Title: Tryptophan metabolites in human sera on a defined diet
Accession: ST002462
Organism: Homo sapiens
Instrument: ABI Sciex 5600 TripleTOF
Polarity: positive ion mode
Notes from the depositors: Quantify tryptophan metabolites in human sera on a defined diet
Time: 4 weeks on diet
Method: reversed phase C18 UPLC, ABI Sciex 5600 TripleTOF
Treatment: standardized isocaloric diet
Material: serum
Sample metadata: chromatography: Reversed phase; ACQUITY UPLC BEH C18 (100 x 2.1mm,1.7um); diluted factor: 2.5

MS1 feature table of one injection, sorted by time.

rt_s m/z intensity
587 110.019 1.6e2
587 198.170 1.4e2
587 101.972 1.2e2
587 219.160 1.2e2
589 191.125 2.6e2
589 213.131 2.5e2
591 169.140 1.6e2
591 195.158 1.5e2
591 277.173 1.2e2
591 171.013 9.1e1
593 139.124 3.9e2
596 117.945 8.6e2
596 124.975 7.6e2
596 352.353 7.2e2
596 220.135 6.3e2
596 122.107 6.2e2
596 306.238 5.7e2
596 113.973 5.3e2
596 195.932 5.1e2
596 145.944 4.9e2
596 186.975 4.9e2
596 351.343 4.5e2
596 399.247 4.4e2
596 136.073 4.4e2
596 389.295 4.2e2
596 279.126 3.8e2
596 239.114 3.7e2
596 108.090 3.6e2
596 309.201 3.5e2
596 171.117 3.4e2
596 124.097 3.3e2
596 211.154 3.2e2
596 207.157 3.0e2
596 133.113 3.0e2
596 97.962 2.6e2
596 114.101 2.3e2
596 94.972 2.2e2
596 164.158 2.2e2
596 369.234 2.2e2
596 128.982 1.9e2
596 189.146 1.8e2
596 161.027 1.8e2
596 125.997 1.7e2
596 187.080 1.7e2
596 157.983 1.7e2
596 90.514 1.6e2
596 359.246 1.5e2
596 113.043 1.4e2
596 94.073 1.4e2
596 167.122 1.4e2
596 234.007 1.3e2
596 221.175 1.3e2
596 155.018 1.2e2
596 102.021 1.2e2
596 138.991 1.1e2
596 167.933 1.1e2
596 110.069 1.1e2
596 186.239 1.0e2
596 100.084 9.6e1
596 101.949 7.8e1
598 153.105 8.3e2
598 331.245 6.7e2
598 247.120 3.6e2
598 56.053 2.7e2
598 310.198 2.4e2
598 67.033 1.4e2
598 141.001 1.0e2
598 337.201 7.4e1
603 135.129 8.9e2
603 223.192 8.7e2
603 315.216 6.7e2
603 355.215 5.3e2
603 80.055 4.2e2
603 181.142 3.1e2
603 275.193 2.9e2
603 126.066 6.3e1
603 235.121 5.2e1
605 131.980 2.1e2
605 241.133 1.9e2
612 353.320 9.8e2
612 188.147 5.7e2
612 109.110 5.6e2
612 171.117 4.9e2
612 355.112 1.9e2
612 269.202 1.0e2
612 139.087 8.0e1
614 367.263 7.9e2
614 335.163 5.2e2
614 145.943 4.5e2
614 217.128 4.4e2
614 477.359 3.6e2
614 366.268 3.6e2
614 173.096 3.5e2
614 375.277 3.3e2
614 339.220 3.2e2
614 136.074 3.1e2
614 269.164 2.9e2
614 283.183 2.6e2
614 267.186 2.1e2
614 351.217 1.9e2
614 195.157 1.8e2
614 151.125 1.6e2
614 325.287 1.6e2
614 110.970 1.5e2
614 132.077 1.5e2
614 311.273 1.4e2
614 237.172 1.4e2
616 350.270 8.0e2
616 56.053 2.4e2
616 310.271 2.3e2
616 267.152 2.0e2
616 261.157 1.9e2
616 84.003 1.6e2
616 53.847 1.1e2
616 203.074 9.9e1
616 188.075 8.1e1
616 98.992 7.1e1
616 73.950 7.1e1
616 113.071 6.1e1
619 186.077 1.0e3
619 124.976 9.4e2
619 229.167 9.4e2
619 112.966 9.0e2
619 151.090 8.2e2
619 113.973 7.3e2
619 305.230 6.9e2
619 387.280 6.9e2
619 98.969 6.6e2
619 122.107 6.5e2
619 296.188 6.3e2
619 129.081 6.1e2
619 130.061 6.0e2
619 108.090 5.0e2
619 373.266 4.9e2
619 136.125 3.9e2
619 208.154 3.7e2
619 271.184 3.7e2
619 100.965 3.5e2
619 209.174 3.4e2
619 234.114 3.4e2
619 97.974 3.3e2
619 220.204 3.3e2
619 293.169 3.3e2
619 117.970 3.1e2
619 190.952 3.1e2
619 141.971 3.0e2
619 205.107 3.0e2
619 236.965 2.9e2
619 329.228 2.9e2
619 107.094 2.8e2
619 137.110 2.8e2
619 114.981 2.7e2
619 84.050 2.5e2
619 122.975 2.5e2
619 186.169 2.2e2
619 127.050 2.2e2
619 70.995 2.1e2
619 209.101 1.8e2
619 132.016 1.8e2
619 157.983 1.8e2
619 123.128 1.4e2
619 209.137 1.4e2
619 193.103 1.3e2
619 359.246 1.2e2
619 144.078 1.1e2
619 116.985 1.0e2
619 109.073 1.0e2
619 145.967 9.6e1
619 211.156 9.2e1
621 273.199 8.7e2
621 248.188 7.3e2
621 117.944 6.2e2
621 383.249 4.0e2
621 219.197 3.5e2
621 223.155 3.1e2
621 287.218 2.6e2
621 343.251 2.1e2
621 371.358 1.8e2
621 169.103 1.4e2
621 85.001 6.8e1
621 56.015 6.3e1
623 317.247 7.3e2
623 183.155 5.4e2
623 126.971 4.7e2
623 149.037 4.3e2
623 140.082 3.5e2
623 115.088 3.4e2
623 91.060 3.3e2
623 239.115 3.1e2
623 101.067 3.0e2
623 129.065 2.9e2
623 119.097 2.8e2
623 99.976 2.7e2
623 141.104 2.4e2
623 121.112 2.2e2
623 207.158 1.6e2
623 111.053 1.2e2
626 213.168 9.2e2
626 449.388 5.6e2
626 252.164 5.0e2
